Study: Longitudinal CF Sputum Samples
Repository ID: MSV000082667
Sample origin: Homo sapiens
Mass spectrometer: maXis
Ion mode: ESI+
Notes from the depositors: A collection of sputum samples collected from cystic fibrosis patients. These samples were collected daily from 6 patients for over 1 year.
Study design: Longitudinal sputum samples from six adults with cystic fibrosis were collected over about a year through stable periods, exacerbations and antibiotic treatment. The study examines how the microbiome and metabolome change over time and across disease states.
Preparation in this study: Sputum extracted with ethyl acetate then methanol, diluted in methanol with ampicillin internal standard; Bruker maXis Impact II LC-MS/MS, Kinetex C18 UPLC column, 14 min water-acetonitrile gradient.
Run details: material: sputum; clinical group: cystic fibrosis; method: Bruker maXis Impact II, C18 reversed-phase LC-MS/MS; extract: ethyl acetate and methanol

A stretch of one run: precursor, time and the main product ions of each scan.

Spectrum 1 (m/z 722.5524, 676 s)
{184.073 999, 722.553 550, 185.075 61, 720.586 50, 542.491 34, 125.000 20, 666.492 16, 186.077 16, 543.495 14, 363.288 12, 681.478 10}

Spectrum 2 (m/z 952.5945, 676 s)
{884.606 999, 885.617 313, 886.611 219, 887.607 123, 907.580 116, 703.479 112, 844.613 69, 139.072 64, 906.576 62, 497.431 57, 520.535 56, 885.696 55, 169.121 55, 237.234 55, 517.421 54, 654.573 54, 524.465 53, 457.239 52}

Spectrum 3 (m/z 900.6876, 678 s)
{184.073 999, 841.606 85, 898.654 81, 197.083 77, 842.600 72, 839.582 53, 840.600 53, 209.077 46, 123.039 44, 447.385 44, 179.065 44, 379.325 44, 705.404 44, 360.255 44, 599.341 43, 385.216 39, 265.248 39, 247.106 38}

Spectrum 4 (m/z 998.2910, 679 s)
{355.073 999, 371.099 699, 429.088 578, 299.062 386, 445.129 363, 446.118 360, 372.102 320, 359.025 280, 430.094 250, 356.070 231, 521.505 223, 431.087 218, 447.122 214, 360.025 173, 994.728 168, 223.079 157, 342.014 135, 503.102 135}

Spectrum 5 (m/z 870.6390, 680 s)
{184.073 999, 811.569 106, 185.071 74, 588.541 66, 587.479 64, 224.180 62, 242.799 62, 251.128 62, 106.084 60, 433.375 60, 307.187 59, 417.382 56, 470.345 56, 439.199 55, 263.247 55, 847.617 54, 687.578 50, 363.361 47}

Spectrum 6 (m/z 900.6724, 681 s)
{184.073 999, 900.678 91, 898.641 59, 842.611 55, 839.589 54, 292.128 48, 466.330 47, 186.073 45, 502.267 42, 397.221 41, 841.603 41, 147.980 41, 185.077 41, 335.106 40, 380.179 39, 476.351 35, 625.466 35, 333.201 34}

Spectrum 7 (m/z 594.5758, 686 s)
{264.269 999, 184.072 219, 252.267 157, 104.105 146, 282.275 103, 236.236 100, 592.470 87, 125.028 82, 577.574 78, 574.538 75, 312.319 68, 179.149 66, 262.254 66, 310.316 65, 407.253 64, 253.102 63, 237.237 60, 265.096 60}

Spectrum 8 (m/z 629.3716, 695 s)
{629.376 999, 183.061 123, 553.333 96, 439.191 74, 264.265 72, 531.434 68, 127.078 63, 135.075 63, 389.180 63, 627.286 61, 627.567 59, 297.241 57, 595.330 56, 167.088 55, 247.126 51, 355.077 50, 197.078 49, 237.110 47}

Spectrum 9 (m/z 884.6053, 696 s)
{884.605 999, 184.073 45, 546.514 7, 880.708 7, 881.717 6}

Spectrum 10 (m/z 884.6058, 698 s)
{884.606 999, 184.073 61, 185.074 9, 880.717 6}

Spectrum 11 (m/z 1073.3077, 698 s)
{371.099 999, 429.087 655, 445.120 601, 355.070 506, 372.098 314, 356.069 278, 519.133 252, 830.556 212, 446.121 183, 357.066 158, 431.081 155, 300.062 149, 225.034 129, 797.613 129, 297.077 126, 503.106 124, 223.067 121, 374.104 117}

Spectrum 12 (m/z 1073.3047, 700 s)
{371.103 999, 355.070 832, 445.117 680, 299.062 500, 446.122 369, 429.097 343, 373.095 316, 372.103 276, 447.110 255, 356.065 250, 357.063 191, 768.592 157, 830.548 155, 504.116 147, 503.101 141, 184.073 140, 431.085 125, 804.555 115}

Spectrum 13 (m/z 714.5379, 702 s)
{184.073 999, 655.464 221, 656.466 146, 509.492 80, 714.542 71, 309.172 48, 86.095 46, 369.200 43, 146.977 35, 510.493 33, 337.281 32, 123.043 30, 387.152 28, 710.438 28, 711.604 28, 281.104 28, 255.180 27, 423.301 27}

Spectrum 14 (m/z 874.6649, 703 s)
{184.074 999, 817.602 105, 874.665 102, 815.594 69, 872.644 64, 146.979 50, 185.076 47, 693.611 41, 816.603 36, 745.475 34, 811.566 32, 804.553 31, 812.559 27, 870.635 27, 813.566 25, 871.640 24, 818.611 22, 266.291 21}

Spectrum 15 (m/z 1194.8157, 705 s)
{1194.822 999, 841.418 383, 785.349 382, 729.285 282, 953.536 237, 897.489 232, 842.413 218, 675.354 217, 898.494 201, 786.364 182, 731.414 153, 676.349 152, 619.297 133, 843.407 131, 563.224 111, 730.286 87, 787.471 86, 788.503 73}

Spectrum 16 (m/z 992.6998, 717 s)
{992.702 999, 335.186 28, 804.546 26, 166.099 24, 123.079 23, 563.498 21, 731.498 19, 337.148 18, 536.386 18, 293.211 17, 293.139 16, 687.510 16, 359.147 15, 223.094 15, 661.466 15, 971.745 15, 255.115 14, 608.363 14}

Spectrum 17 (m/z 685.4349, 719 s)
{685.431 999, 184.075 86, 111.119 72, 239.092 61, 155.067 44, 414.126 41, 209.080 40, 665.455 40, 137.056 38, 373.147 36, 682.591 34, 319.228 33, 337.144 32, 283.109 31, 193.078 31, 175.136 31, 285.162 31, 385.126 30}

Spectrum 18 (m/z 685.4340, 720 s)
{685.433 999, 123.041 75, 255.120 56, 552.336 53, 137.058 47, 329.151 41, 353.151 40, 553.335 38, 163.106 33, 171.117 31, 195.097 29, 443.220 29, 683.596 28, 223.092 27, 251.087 26, 353.185 26, 321.129 26, 341.162 25}

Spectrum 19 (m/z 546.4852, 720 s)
{546.485 999, 544.438 151, 341.197 87, 183.101 76, 184.077 75, 251.158 71, 331.295 65, 181.079 62, 187.093 62, 215.118 60, 389.303 60, 435.200 59, 118.088 58, 259.055 57, 359.212 54, 529.249 54, 349.193 51, 149.128 51}

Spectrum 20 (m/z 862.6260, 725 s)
{520.510 999, 540.534 925, 522.521 680, 264.267 625, 184.072 365, 521.507 257, 523.530 229, 502.497 218, 844.608 203, 541.535 169, 284.296 157, 862.626 140, 504.514 113, 796.618 106, 845.611 105, 542.536 97, 265.268 82, 858.597 60}

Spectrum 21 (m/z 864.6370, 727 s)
{540.534 999, 520.508 834, 264.267 713, 522.522 665, 184.073 446, 523.523 357, 541.538 307, 521.511 274, 284.295 271, 502.495 201, 844.612 151, 282.277 134, 302.304 102, 256.265 101, 504.511 99, 490.500 97, 265.269 97, 845.609 92}

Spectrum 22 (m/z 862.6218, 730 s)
{540.536 999, 520.507 929, 264.268 879, 184.074 642, 522.522 635, 521.514 288, 523.528 266, 844.615 253, 502.497 251, 541.539 231, 265.269 160, 490.494 155, 503.497 136, 284.292 134, 282.279 127, 302.306 119, 256.264 98, 504.507 97}

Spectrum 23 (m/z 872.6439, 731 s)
{184.072 999, 872.646 516, 264.271 378, 870.637 292, 811.556 279, 812.562 278, 146.979 271, 813.567 248, 815.590 233, 817.594 219, 688.596 189, 534.524 186, 693.619 180, 858.637 140, 816.591 135, 814.585 133, 185.074 116, 263.245 92}

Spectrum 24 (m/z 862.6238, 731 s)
{540.531 999, 264.268 790, 520.507 695, 522.523 473, 184.072 328, 521.513 238, 523.522 191, 796.621 138, 541.536 137, 844.615 134, 502.508 98, 265.266 90, 252.274 82, 503.494 81, 799.516 78, 862.625 73, 284.292 72, 738.549 66}

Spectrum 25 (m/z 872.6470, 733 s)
{184.073 999, 872.657 456, 811.558 375, 815.592 370, 870.628 259, 813.576 246, 816.589 210, 534.522 185, 817.611 171, 146.980 145, 804.559 135, 264.265 132, 135.117 109, 282.289 108, 185.076 103, 516.519 103, 814.574 100, 667.599 94}

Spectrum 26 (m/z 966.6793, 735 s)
{628.602 999, 264.269 549, 966.686 488, 610.585 333, 952.718 308, 629.608 235, 898.632 168, 796.611 151, 899.624 146, 282.284 132, 768.580 129, 147.069 86, 611.630 84, 651.344 81, 766.563 76, 262.247 71, 571.452 66, 902.628 66}

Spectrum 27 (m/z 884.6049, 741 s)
{884.606 999, 184.073 288, 816.586 52, 283.019 48, 142.090 47, 880.702 38, 185.081 38, 825.536 37, 186.072 36, 539.529 35, 881.738 35, 605.551 34, 275.139 33, 812.578 33, 279.195 32, 697.528 31, 180.113 30, 638.426 30}

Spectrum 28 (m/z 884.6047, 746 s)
{884.605 999, 184.072 220, 283.014 55, 297.130 54, 880.723 51, 825.524 44, 185.079 40, 456.232 36, 816.584 35, 638.431 35, 253.098 35, 680.579 34, 221.115 32, 195.098 31, 261.114 31, 837.609 31, 97.100 30, 447.200 30}

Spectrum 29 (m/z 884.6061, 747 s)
{884.609 999, 184.073 489, 185.074 138, 880.698 100, 816.579 67, 252.123 65, 881.730 53, 253.103 53, 823.509 50, 186.082 49, 816.624 49, 146.981 48, 233.233 47, 193.083 45, 505.392 43, 882.706 41, 123.046 38, 319.260 38}

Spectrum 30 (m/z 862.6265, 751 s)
{520.510 999, 264.270 954, 522.523 593, 540.529 559, 184.073 481, 502.496 385, 521.514 305, 523.523 291, 862.629 252, 538.512 195, 845.622 194, 207.997 188, 844.606 188, 541.535 183, 265.266 169, 282.272 162, 860.602 159, 675.532 151}

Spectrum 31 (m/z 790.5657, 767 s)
{184.072 999, 733.511 134, 146.981 106, 790.568 105, 731.495 93, 735.524 85, 185.078 65, 788.612 61, 732.508 36, 589.560 32, 734.524 27, 164.008 26, 125.001 25, 734.496 25, 587.534 23, 605.542 22, 788.566 20, 164.991 20}

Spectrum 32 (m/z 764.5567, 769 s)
{184.073 999, 709.511 256, 563.536 178, 707.492 167, 146.982 138, 705.479 78, 708.506 76, 585.515 62, 164.009 55, 561.523 50, 164.993 43, 184.131 39, 514.461 37, 583.511 35, 638.444 35, 627.523 34, 185.077 34, 706.482 32}

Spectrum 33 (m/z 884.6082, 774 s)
{884.608 999, 184.072 584, 283.020 131, 307.167 75, 255.119 65, 881.692 62, 265.101 60, 754.545 56, 365.101 53, 693.431 52, 681.363 51, 882.669 50, 821.587 48, 185.078 47, 285.159 47, 313.158 47, 365.185 47, 559.523 47}

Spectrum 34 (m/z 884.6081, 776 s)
{884.606 999, 184.073 546, 881.698 121, 283.022 119, 697.526 97, 185.077 70, 556.535 66, 327.124 61, 318.194 61, 882.434 60, 816.645 59, 328.311 56, 121.063 53, 828.547 53, 823.537 52, 481.266 50, 113.097 50, 822.536 50}

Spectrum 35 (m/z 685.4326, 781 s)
{685.433 999, 552.337 26, 317.208 26, 193.079 21, 184.073 20, 683.622 19, 323.157 18, 682.556 17, 628.578 16, 132.102 15, 337.165 15, 477.262 14, 308.260 14, 335.191 14, 299.287 13, 681.569 13, 131.089 13, 373.144 12}

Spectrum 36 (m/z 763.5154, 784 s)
{184.072 999, 101.071 280, 707.495 259, 146.981 133, 697.525 86, 705.477 85, 708.510 75, 86.097 53, 709.526 51, 111.117 47, 164.010 46, 99.093 43, 706.478 41, 638.452 40, 663.446 39, 100.117 38, 761.605 38, 583.513 37}

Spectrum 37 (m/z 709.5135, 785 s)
{184.073 999, 551.326 184, 607.392 174, 663.452 125, 552.331 115, 495.264 113, 664.459 102, 608.393 85, 185.077 64, 496.270 48, 707.542 22, 439.200 21, 124.999 19, 186.072 18, 123.042 16, 706.543 16, 307.155 14, 440.195 14}

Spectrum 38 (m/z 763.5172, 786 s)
{184.073 999, 707.497 280, 101.071 275, 146.980 210, 709.517 168, 185.078 160, 561.528 159, 706.485 97, 705.477 80, 86.098 74, 760.582 61, 583.510 58, 581.491 54, 708.510 50, 697.519 47, 625.511 46, 742.581 40, 627.533 35}

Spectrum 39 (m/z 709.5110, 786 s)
{184.073 999, 607.392 268, 551.328 222, 663.451 217, 495.267 192, 608.391 134, 552.330 97, 664.458 94, 185.076 85, 706.537 62, 496.268 40, 707.541 40, 125.001 40, 665.462 28, 553.338 22, 186.079 21, 609.389 21, 109.098 15}

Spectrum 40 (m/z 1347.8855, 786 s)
{685.436 999, 686.439 509, 664.457 137, 663.455 132, 1347.891 117, 687.439 98, 665.465 64, 703.467 14, 688.453 13, 687.377 11, 766.572 11, 607.423 10}

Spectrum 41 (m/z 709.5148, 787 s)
{184.073 999, 607.391 182, 551.329 175, 663.452 112, 495.263 86, 608.393 79, 185.075 69, 664.459 59, 552.339 58, 496.271 35, 706.541 28, 707.538 26, 125.001 21, 186.077 19, 553.344 15, 609.404 11}

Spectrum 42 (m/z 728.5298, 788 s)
{685.436 999, 184.073 817, 686.439 466, 339.287 262, 337.273 170, 728.520 150, 146.982 149, 687.444 105, 545.454 96, 669.446 92, 543.491 74, 666.481 74, 523.473 71, 363.288 70, 542.491 68, 667.484 65, 726.559 58, 546.458 48}

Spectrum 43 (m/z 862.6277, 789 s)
{520.509 999, 184.072 734, 264.270 551, 521.513 332, 859.599 302, 265.272 270, 844.621 236, 502.503 206, 858.590 195, 792.580 194, 522.523 193, 862.626 193, 801.534 190, 540.535 184, 794.608 175, 796.615 173, 845.615 159, 793.581 154}

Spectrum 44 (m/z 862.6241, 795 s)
{520.505 999, 264.267 786, 184.074 642, 521.512 336, 605.543 300, 265.270 261, 502.493 226, 844.605 206, 603.535 188, 503.493 175, 792.594 168, 725.544 126, 282.280 116, 860.496 106, 845.624 104, 793.590 98, 860.616 91, 522.523 91}

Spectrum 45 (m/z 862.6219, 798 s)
{520.507 999, 264.266 649, 184.073 587, 502.494 267, 521.510 240, 844.609 216, 603.534 215, 845.615 157, 605.553 149, 265.272 148, 490.361 102, 522.516 88, 606.563 82, 282.279 75, 503.502 74, 604.535 68, 252.266 66, 492.377 61}

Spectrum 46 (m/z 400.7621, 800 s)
{184.073 999, 256.003 450, 335.165 384, 336.170 161, 185.077 145, 264.263 136, 274.015 120, 237.993 112, 370.244 101, 370.741 90, 353.177 87, 181.029 85, 142.979 82, 379.252 82, 278.102 80, 311.297 75, 329.172 75, 86.097 74}

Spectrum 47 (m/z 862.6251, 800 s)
{520.508 999, 264.269 733, 184.073 314, 603.535 295, 502.494 248, 521.507 224, 844.611 189, 265.272 184, 845.611 153, 522.518 140, 605.552 138, 282.279 114, 503.499 103, 252.272 74, 601.515 69, 682.565 62, 606.559 61, 504.509 58}

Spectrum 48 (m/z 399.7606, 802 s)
{337.204 999, 184.073 996, 331.214 788, 335.164 728, 319.192 533, 274.016 411, 355.195 358, 124.998 331, 256.002 327, 104.107 324, 264.269 287, 370.242 286, 336.169 273, 380.258 258, 357.235 211, 107.087 184, 320.195 181, 312.039 172}

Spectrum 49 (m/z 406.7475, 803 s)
{337.206 999, 339.222 713, 335.168 551, 319.200 380, 124.997 362, 184.079 315, 357.228 302, 336.170 288, 338.210 267, 264.265 236, 312.035 234, 353.178 230, 293.184 225, 329.175 215, 347.187 211, 331.217 207, 385.270 205, 321.212 199}

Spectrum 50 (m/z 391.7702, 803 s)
{337.204 999, 331.213 601, 264.267 505, 371.264 460, 216.977 413, 339.220 375, 184.071 349, 319.195 349, 362.257 347, 240.033 304, 327.161 278, 338.212 262, 313.204 230, 104.109 178, 355.215 178, 180.955 176, 381.271 163, 311.190 139}

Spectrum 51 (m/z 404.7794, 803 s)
{337.206 999, 339.218 583, 335.162 423, 184.071 384, 319.189 301, 124.998 276, 338.208 223, 404.780 217, 347.187 204, 340.210 198, 104.105 197, 333.151 195, 86.100 192, 331.216 191, 163.016 181, 329.174 171, 321.208 170, 353.174 165}

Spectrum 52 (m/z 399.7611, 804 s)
{337.206 999, 331.215 776, 184.076 511, 256.002 501, 335.168 484, 355.197 318, 86.098 305, 274.014 296, 370.243 272, 349.223 254, 339.235 250, 347.189 194, 319.191 190, 255.075 188, 338.203 164, 353.170 161, 388.253 160, 379.254 143}

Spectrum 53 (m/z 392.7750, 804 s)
{216.978 999, 337.202 839, 331.215 652, 104.106 411, 362.249 355, 380.263 302, 339.217 283, 276.048 282, 362.757 275, 355.214 270, 361.255 248, 311.187 236, 381.780 212, 371.766 208, 319.190 189, 371.266 179, 327.158 176, 198.965 167}

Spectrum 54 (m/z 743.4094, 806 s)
{184.073 999, 605.550 141, 603.532 44, 743.408 42, 741.139 41, 606.555 40, 185.078 37, 741.406 25, 601.516 21, 741.655 19, 740.913 18, 740.657 17, 604.543 16, 120.082 15, 602.517 15, 136.080 14, 185.164 14, 339.296 14}

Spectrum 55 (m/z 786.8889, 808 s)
{605.550 999, 184.072 770, 784.584 395, 420.059 308, 603.530 267, 606.556 213, 777.890 140, 366.140 126, 604.540 109, 264.265 91, 520.508 89, 778.392 65, 502.491 64, 778.876 61, 711.157 59, 185.075 59, 744.165 50, 201.121 50}

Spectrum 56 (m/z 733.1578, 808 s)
{184.073 999, 339.288 159, 733.159 116, 185.075 92, 392.286 71, 590.549 48, 589.560 47, 591.571 45, 731.619 37, 340.292 28, 588.548 27, 592.591 27, 265.264 26, 729.986 26, 712.746 26, 729.402 25, 201.134 24, 730.767 22}

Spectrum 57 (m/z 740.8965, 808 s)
{184.073 999, 601.513 127, 739.173 97, 129.102 86, 737.880 81, 740.900 73, 738.885 66, 343.197 65, 739.237 57, 671.361 57, 361.274 53, 603.535 52, 605.544 51, 570.785 49, 698.606 49, 736.186 48, 226.080 47, 198.087 47}

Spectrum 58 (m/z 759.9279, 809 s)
{184.073 999, 366.137 447, 274.091 428, 520.510 354, 204.085 272, 292.102 148, 367.144 131, 521.510 130, 186.076 90, 577.516 87, 138.054 84, 502.493 78, 264.265 69, 657.233 64, 275.092 61, 169.067 52, 120.081 51, 86.095 49}

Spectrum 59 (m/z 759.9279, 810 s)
{184.073 999, 366.138 333, 274.093 312, 204.085 215, 520.504 215, 292.101 127, 168.066 107, 577.516 99, 264.269 91, 185.075 80, 138.053 71, 521.511 65, 367.138 58, 186.077 54, 256.079 52, 615.560 51, 657.237 49, 368.146 47}

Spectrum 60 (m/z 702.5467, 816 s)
{184.072 999, 339.291 211, 217.135 190, 245.129 159, 699.378 95, 410.184 87, 185.078 78, 598.823 76, 596.134 66, 639.163 64, 172.110 63, 581.828 63, 700.357 63, 700.537 57, 699.593 57, 84.083 56, 668.842 55, 692.314 55}

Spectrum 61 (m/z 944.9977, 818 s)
{944.988 999, 366.142 590, 166.089 415, 725.311 302, 707.341 294, 749.438 283, 726.187 275, 333.051 269, 737.346 264, 835.291 264, 320.896 251, 756.811 245, 129.108 243, 359.158 240, 574.905 240, 745.694 240, 539.052 237, 632.830 234}
